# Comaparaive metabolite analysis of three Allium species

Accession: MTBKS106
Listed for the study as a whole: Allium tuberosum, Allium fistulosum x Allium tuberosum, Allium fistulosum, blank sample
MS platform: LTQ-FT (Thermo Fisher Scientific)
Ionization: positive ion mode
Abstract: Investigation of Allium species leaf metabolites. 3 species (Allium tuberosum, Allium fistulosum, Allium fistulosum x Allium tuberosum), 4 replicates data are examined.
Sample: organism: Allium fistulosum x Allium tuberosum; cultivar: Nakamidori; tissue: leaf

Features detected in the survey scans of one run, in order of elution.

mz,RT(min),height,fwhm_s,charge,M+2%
782.536,49.32,1.8e4,7,-,-
630.204,49.32,1.6e4,37,-,-
1200.199,49.32,1.5e4,15,-,-
379.044,49.32,1.5e4,18,-,-
810.387,49.35,2.0e4,12,1,-
628.209,49.35,1.6e4,15,-,-
609.240,49.35,1.6e4,49,-,-
687.186,49.37,1.9e4,141,-,-
1391.850,49.37,1.7e4,16,-,-
1140.701,49.40,2.0e4,47,-,-
644.209,49.40,1.7e4,35,-,-
838.612,49.42,1.5e4,20,-,-
409.275,49.45,2.2e4,10,-,-
611.170,49.47,9.9e4,376,1,-
1111.635,49.47,3.5e4,32,-,-
601.448,49.47,2.8e4,26,1,-
540.605,49.47,2.2e4,12,-,-
810.889,49.49,1.9e4,12,-,-
782.547,49.52,3.8e4,66,-,-
409.275,49.52,3.7e4,9,-,-
756.558,49.52,2.1e4,34,-,-
818.917,49.52,1.6e4,10,-,-
445.121,49.52,1.5e4,19,-,-
466.128,49.54,2.9e4,215,-,-
379.039,49.57,1.1e5,6,-,-
641.300,49.57,2.4e4,7,-,-
617.423,49.59,1.0e5,31,1,-
1111.133,49.59,5.4e4,25,-,-
1139.622,49.59,4.5e4,274,-,-
782.547,49.59,3.7e4,43,-,-
1226.708,49.59,2.2e4,28,-,-
641.574,49.59,2.0e4,7,-,-
802.541,49.59,1.8e4,28,-,-
811.609,49.59,1.5e4,46,-,-
599.401,49.61,4.5e4,29,1,-
480.159,49.64,2.7e4,16,-,-
791.253,49.64,2.2e4,9,-,-
1110.632,49.66,3.8e4,20,-,-
1225.704,49.66,2.7e4,44,-,-
600.423,49.66,2.5e4,34,-,-
371.102,49.69,3.1e4,34,-,-
818.515,49.69,2.3e4,50,-,-
1209.711,49.69,1.7e4,23,1,-
583.417,49.71,8.5e4,12,1,-
376.045,49.71,7.1e4,10,-,-
463.126,49.71,6.9e4,78,-,-
376.048,49.71,2.5e4,10,-,-
782.581,49.74,1.9e4,34,-,-
463.139,49.76,4.2e4,31,-,-
812.424,49.76,1.6e4,46,-,-
1139.727,49.78,1.5e4,94,-,-
712.540,49.81,1.9e4,16,-,-
266.233,49.81,1.6e4,24,-,-
378.027,49.83,3.3e4,9,-,-
631.193,49.83,2.2e4,31,-,-
311.995,49.83,2.0e4,9,-,-
1200.699,49.83,1.9e4,23,-,-
717.234,49.86,2.5e4,21,1,-
712.467,49.86,1.9e4,15,-,-
371.102,49.88,3.3e4,14,-,-
470.359,49.88,2.0e4,33,-,-
781.543,49.91,8.3e4,63,-,-
520.140,49.91,3.3e4,178,-,-
541.283,49.91,2.0e4,22,-,-
1367.856,49.91,1.9e4,6,-,-
1391.852,49.91,1.6e4,44,-,-
593.160,49.93,4.7e4,295,-,-
464.125,49.93,2.1e4,36,-,-
810.606,49.96,2.7e4,146,-,-
628.210,49.96,1.7e4,29,-,-
758.557,50.01,2.1e4,42,-,-
376.048,50.01,1.9e4,12,-,-
667.166,50.01,1.5e4,56,-,-
614.488,50.01,1.5e4,18,-,-
641.575,50.01,1.5e4,12,-,-
680.489,50.04,6.0e4,17,1,-
600.471,50.06,1.5e4,9,-,-
595.157,50.09,1.8e4,42,-,-
540.940,50.09,1.8e4,15,-,-
628.186,50.11,2.4e4,66,-,-
616.410,50.11,2.3e4,32,-,-
810.374,50.11,2.2e4,43,-,-
309.998,50.14,4.1e4,29,-,-
998.294,50.14,1.9e4,24,-,-
826.527,50.16,8.4e4,15,1,-
810.402,50.16,6.6e4,89,-,-
668.179,50.16,3.5e4,158,-,-
308.001,50.19,4.5e4,40,-,-
1142.666,50.19,3.0e4,135,-,-
633.418,50.21,1.7e4,30,-,-
889.239,50.21,1.6e4,40,-,-
615.407,50.24,6.4e4,35,-,-
638.442,50.24,5.6e4,26,1,-
784.480,50.24,4.1e4,18,1,-
781.579,50.24,3.8e4,11,1,-
1366.853,50.24,2.3e4,44,-,-
1093.850,50.26,3.5e4,121,-,-
311.995,50.26,1.9e4,32,-,-
816.218,50.29,1.8e4,24,-,-
619.439,50.31,1.1e5,12,1,-
463.139,50.31,4.3e4,9,1,35
309.998,50.31,3.8e4,15,-,-
618.432,50.31,2.4e4,6,-,-
1093.246,50.31,1.8e4,12,-,-
619.428,50.31,1.7e4,8,-,-
810.874,50.31,1.7e4,61,-,-
716.510,50.31,1.6e4,32,-,-
556.444,50.34,1.9e4,11,-,-
379.039,50.36,1.2e5,12,-,-
1380.984,50.39,2.5e4,24,1,-
601.417,50.42,4.7e4,23,1,-
1092.847,50.42,4.6e4,120,-,-
1209.706,50.42,2.8e4,21,1,-
380.038,50.42,2.5e4,15,-,-
611.159,50.42,2.3e4,75,-,-
379.039,50.44,1.1e5,6,-,-
382.030,50.44,3.3e4,110,-,-
818.417,50.44,2.0e4,11,-,-
813.376,50.44,1.6e4,14,-,-
686.190,50.47,2.3e4,64,-,-
725.524,50.47,2.1e4,20,-,-
938.292,50.47,1.5e4,27,-,-
512.418,50.49,2.2e4,9,-,-
779.233,50.49,2.0e4,152,-,-
676.458,50.49,1.6e4,17,-,-
716.511,50.49,1.6e4,6,-,-
371.102,50.52,3.5e4,106,-,-
1110.632,50.52,2.3e4,28,1,-
904.606,50.52,2.1e4,29,-,-
563.469,50.52,1.6e4,28,-,-
609.313,50.52,1.6e4,18,-,-
1200.697,50.52,1.5e4,25,-,-
309.998,50.54,3.4e4,8,-,-
540.605,50.57,1.6e4,18,3,-
553.263,50.59,2.6e4,20,-,-
583.417,50.62,4.0e4,20,1,-
600.422,50.62,1.7e4,28,-,-
380.029,50.64,3.2e4,83,-,-
594.159,50.64,2.4e4,66,-,-
810.940,50.64,2.1e4,36,-,-
609.240,50.64,1.9e4,64,-,-
378.029,50.67,5.0e4,12,-,-
667.180,50.70,9.9e4,359,-,-
554.169,50.70,3.6e4,115,-,-
537.160,50.70,2.6e4,68,-,-
890.239,50.70,1.7e4,28,-,-
945.205,50.70,1.5e4,12,-,-
520.146,50.70,1.5e4,9,-,-
889.239,50.72,1.6e4,6,-,-
308.001,50.75,4.6e4,9,-,-
309.998,50.75,4.5e4,20,-,-
641.574,50.75,1.8e4,9,-,-
519.132,50.77,1.9e4,40,-,-
631.193,50.80,2.4e4,74,-,-
810.374,50.82,1.6e4,8,-,-
311.995,50.85,1.9e4,43,-,-
798.166,50.85,1.6e4,48,-,-
811.611,50.85,1.5e4,17,-,-
378.029,50.88,5.1e4,11,-,-
1139.697,50.88,3.0e4,65,1,30
614.487,50.88,1.8e4,23,-,-
1124.727,50.88,1.7e4,12,-,-
611.277,50.88,1.7e4,17,-,-
1141.666,50.90,8.4e4,329,-,-
609.314,50.90,1.6e4,9,-,-
1140.595,50.90,1.5e4,14,-,-
628.209,50.93,2.1e4,11,-,-
644.210,50.93,1.7e4,26,-,-
519.141,50.95,9.8e4,464,1,32
611.159,50.95,1.9e4,69,-,-
945.206,50.95,1.8e4,9,-,-
741.199,50.98,5.4e4,298,-,-
309.998,50.98,3.4e4,5,-,-
628.185,50.98,3.2e4,28,-,-
380.038,50.98,2.6e4,24,-,-
541.284,50.98,2.1e4,8,-,-
1489.015,51.00,2.4e4,19,1,-
336.327,51.00,2.3e4,15,-,-
280.264,51.00,2.3e4,8,-,-
1495.677,51.03,1.6e4,21,-,-
814.992,51.03,1.5e4,26,-,-
947.205,51.03,1.5e4,19,-,-
732.565,51.06,2.9e4,23,-,-
748.415,51.06,2.7e4,26,-,-
726.467,51.06,2.4e4,21,-,-
529.391,51.06,2.3e4,19,-,-
702.231,51.06,1.9e4,40,-,-
1096.244,51.06,1.8e4,10,-,-
962.617,51.06,1.7e4,11,-,-
673.434,51.09,8.3e4,23,1,-
731.437,51.09,6.7e4,24,1,-
583.417,51.09,6.1e4,10,1,-
308.001,51.09,5.3e4,93,-,-
374.204,51.09,4.0e4,15,2,-
728.429,51.09,3.8e4,13,2,-
740.498,51.09,3.5e4,19,1,-
691.430,51.09,3.3e4,19,1,-
1084.492,51.09,2.6e4,21,-,-
1086.488,51.09,2.3e4,24,1,-
600.422,51.09,1.8e4,10,-,-
